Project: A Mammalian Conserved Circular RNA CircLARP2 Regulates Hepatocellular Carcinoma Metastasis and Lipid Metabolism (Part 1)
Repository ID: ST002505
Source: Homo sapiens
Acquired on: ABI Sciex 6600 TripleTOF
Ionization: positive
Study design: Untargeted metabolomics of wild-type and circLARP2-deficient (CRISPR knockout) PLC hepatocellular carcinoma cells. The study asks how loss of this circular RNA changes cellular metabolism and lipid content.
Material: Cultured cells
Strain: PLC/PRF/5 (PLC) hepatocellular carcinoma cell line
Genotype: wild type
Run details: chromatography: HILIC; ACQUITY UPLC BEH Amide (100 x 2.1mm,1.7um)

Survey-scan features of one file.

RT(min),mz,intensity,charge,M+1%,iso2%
7.47,93.044,4.3e3,-,-,-
7.47,345.246,4.3e3,-,-,-
7.47,863.401,3.8e3,-,-,-
7.47,862.731,3.6e3,1,55,-
7.47,870.061,3.4e3,3,115,-
7.47,819.377,3.3e3,-,-,-
7.47,173.053,3.0e3,-,-,-
7.47,232.139,2.9e3,-,-,-
7.47,1022.503,2.9e3,2,88,-
7.47,647.553,2.7e3,-,-,-
7.49,191.066,1.2e4,-,-,-
7.49,752.377,3.2e3,-,-,-
7.49,544.302,3.0e3,-,-,-
7.49,1017.487,2.5e3,-,-,-
7.49,195.001,2.3e3,-,-,-
7.50,314.084,1.4e4,-,-,-
7.50,362.011,7.5e3,-,-,-
7.50,637.135,6.9e3,-,-,-
7.50,330.057,5.3e3,-,-,-
7.50,447.063,3.7e3,-,-,-
7.50,345.250,3.6e3,-,-,-
7.50,736.725,2.8e3,3,97,-
7.50,80.974,2.4e3,-,-,-
7.51,274.091,1.3e4,-,-,-
7.51,173.020,5.7e3,-,-,-
7.51,347.164,2.7e3,-,-,-
7.51,938.436,2.5e3,2,80,-
7.52,332.192,3.9e3,-,-,-
7.52,412.083,3.2e3,-,-,-
7.52,329.036,2.9e3,-,-,-
7.52,499.112,2.4e3,-,-,-
7.53,942.107,8.9e3,1,32,-
7.53,292.099,6.9e3,-,-,-
7.53,124.999,3.1e3,-,-,-
7.53,611.021,3.0e3,-,-,-
7.53,235.070,2.6e3,-,-,-
7.53,214.015,2.5e3,-,-,-
7.55,510.120,1.3e4,1,24,-
7.55,271.036,4.9e3,-,-,-
7.55,243.041,4.9e3,-,-,-
7.55,284.081,3.1e3,-,-,-
7.55,261.052,2.5e3,-,-,-
7.55,927.437,2.5e3,2,91,-
7.56,138.054,2.1e4,-,-,-
7.56,366.139,1.9e4,-,-,-
7.56,567.060,1.8e4,1,17,-
7.56,589.040,1.5e4,1,18,-
7.56,292.980,1.3e4,-,-,-
7.56,274.971,1.2e4,-,-,-
7.56,144.066,8.6e3,-,-,-
7.56,97.028,8.3e3,-,-,-
7.56,528.190,7.7e3,-,-,-
7.56,830.989,6.0e3,1,32,-
7.56,367.138,5.6e3,-,-,-
7.56,227.065,4.6e3,-,-,-
7.56,442.962,4.3e3,-,-,-
7.56,826.033,3.4e3,1,31,-
7.56,299.117,2.9e3,-,-,-
7.56,852.971,2.9e3,-,-,-
7.56,374.092,2.6e3,-,-,-
7.56,605.013,2.5e3,-,-,-
7.56,729.042,2.3e3,-,-,-
7.57,778.094,9.1e3,-,-,-
7.57,661.834,4.8e3,2,62,-
7.57,661.583,4.4e3,2,122,-
7.57,382.098,3.7e3,1,23,-
7.57,211.390,3.2e3,-,-,-
7.58,616.041,1.3e4,1,17,9
7.58,195.015,9.1e3,-,-,-
7.58,290.019,8.4e3,-,-,-
7.58,90.054,7.2e3,-,-,-
7.58,749.277,5.3e3,1,46,-
7.58,279.685,5.2e3,-,-,-
7.58,456.205,5.1e3,1,21,-
7.58,270.093,3.8e3,-,-,-
7.58,800.077,3.5e3,-,-,-
7.58,881.778,3.0e3,3,149,-
7.58,264.109,2.4e3,-,-,-
7.59,559.103,1.9e4,1,17,-
7.59,216.014,1.2e4,1,7,-
7.59,364.701,3.3e3,2,52,-
7.59,415.118,3.3e3,1,29,-
7.59,325.099,3.2e3,-,-,-
7.59,343.108,3.0e3,-,-,-
7.59,395.108,2.6e3,-,-,-
7.59,394.124,2.5e3,-,-,-
7.59,227.123,2.3e3,-,-,-
7.61,148.059,1.8e4,-,-,-
7.61,259.128,6.0e3,-,-,-
7.61,638.022,4.5e3,-,-,-
7.62,515.196,9.5e3,1,29,-
7.62,327.078,6.4e3,1,18,-
7.62,513.096,5.2e3,1,16,-
7.62,371.263,5.0e3,-,-,-
7.62,172.058,4.9e3,-,-,-
7.62,350.152,3.6e3,-,-,-
7.62,532.768,3.6e3,2,63,-
7.62,589.279,3.4e3,1,32,-
7.62,287.085,2.5e3,-,-,-
7.63,325.042,1.5e4,-,-,-
7.63,149.023,2.7e3,-,-,-
7.64,278.140,5.8e3,-,-,-
7.64,315.055,4.4e3,-,-,-
7.65,213.016,3.8e3,-,-,-
7.65,347.024,3.5e3,-,-,-
7.65,859.277,3.3e3,-,-,-
7.66,492.238,1.1e4,1,22,-
7.66,404.091,5.6e3,-,-,-
7.66,535.078,4.1e3,-,-,-
7.66,291.080,2.7e3,-,-,-
7.66,226.069,2.6e3,-,-,-
7.66,756.688,2.3e3,3,123,-
7.68,1137.578,4.7e3,-,-,-
7.68,134.043,4.6e3,-,-,-
7.68,1137.725,4.0e3,-,-,-
7.68,313.062,3.9e3,-,-,-
7.68,272.167,2.9e3,-,-,-
7.68,1137.870,2.8e3,-,-,-
7.68,345.067,2.7e3,-,-,-
7.68,1134.006,2.6e3,1,75,-
7.68,504.176,2.6e3,-,-,-
7.68,990.019,2.5e3,-,-,-
7.69,487.162,1.0e4,1,20,-
7.69,465.180,7.6e3,1,22,-
7.69,771.258,5.5e3,1,38,-
7.69,1134.432,5.1e3,-,-,-
7.69,1134.292,4.7e3,-,-,-
7.69,401.213,4.2e3,-,-,-
7.69,1134.723,4.0e3,-,-,-
7.69,1131.438,3.7e3,-,-,-
7.69,1131.297,3.7e3,-,-,-
7.69,1131.153,3.6e3,-,-,-
7.69,1134.150,3.5e3,1,31,-
7.69,1137.434,3.5e3,-,-,-
7.69,1134.867,3.0e3,-,-,-
7.69,1131.579,2.9e3,-,-,-
7.69,1137.295,2.8e3,-,-,-
7.69,989.885,2.3e3,-,-,-
7.70,144.064,5.5e3,-,-,-
7.70,1134.578,4.5e3,-,-,-
7.70,941.123,3.0e3,1,43,-
7.70,603.116,3.0e3,1,26,-
7.70,538.078,2.9e3,-,-,-
7.70,692.324,2.6e3,2,53,-
7.72,590.085,5.2e3,-,-,-
7.72,466.009,4.6e3,-,-,-
7.72,588.208,4.0e3,-,-,-
7.72,471.064,3.8e3,-,-,-
7.72,387.197,3.6e3,-,-,-
7.72,301.169,3.2e3,-,-,-
7.72,461.195,2.4e3,-,-,-
7.73,168.065,1.4e4,1,11,-
7.73,246.180,7.4e3,1,15,-
7.73,236.149,7.3e3,2,34,-
7.73,340.017,6.8e3,1,14,10
7.73,625.098,5.4e3,1,28,-
7.73,471.291,3.9e3,1,33,-
7.73,206.021,3.2e3,-,-,-
7.73,346.027,3.1e3,-,-,-
7.73,654.093,3.0e3,-,-,-
7.73,647.078,2.9e3,1,44,-
7.73,272.170,2.5e3,-,-,-
7.74,304.160,1.3e4,-,-,-
7.74,266.040,7.8e3,-,-,-
7.74,248.031,7.5e3,-,-,-
7.74,369.223,3.0e3,-,-,-
7.74,356.075,2.6e3,-,-,-
7.74,826.416,2.6e3,-,-,-
7.74,329.194,2.4e3,-,-,-
7.76,157.078,6.4e3,1,15,-
7.76,126.055,4.9e3,-,-,-
7.76,619.263,4.5e3,-,-,-
7.76,365.135,2.7e3,-,-,-
7.77,188.175,8.1e3,-,-,-
7.77,359.190,4.9e3,1,22,-
7.77,176.037,4.1e3,-,-,-
7.77,360.137,3.2e3,-,-,-
7.77,171.094,2.5e3,-,-,-
7.77,224.074,2.5e3,-,-,-
7.77,981.128,2.3e3,-,-,-
7.77,355.151,2.3e3,-,-,-
7.78,157.060,7.3e3,-,-,-
7.78,373.207,4.6e3,1,27,33
7.78,625.294,3.2e3,2,49,-
7.78,491.066,2.7e3,2,41,-
7.78,295.055,2.4e3,-,-,-
7.80,473.145,1.8e4,1,19,-
7.80,464.232,9.0e3,-,-,-
7.80,465.178,5.7e3,-,-,-
7.80,489.121,4.5e3,-,-,-
7.80,487.162,3.2e3,-,-,-
7.80,319.158,2.5e3,-,-,-
7.81,243.025,1.3e4,-,-,-
7.81,450.015,9.5e3,1,13,-
7.81,569.326,9.2e3,1,31,-
7.81,283.017,8.6e3,-,-,-
7.81,145.049,7.2e3,-,-,-
7.81,386.998,5.8e3,-,-,-
7.81,285.170,5.2e3,-,-,-
7.81,250.092,3.9e3,1,16,-
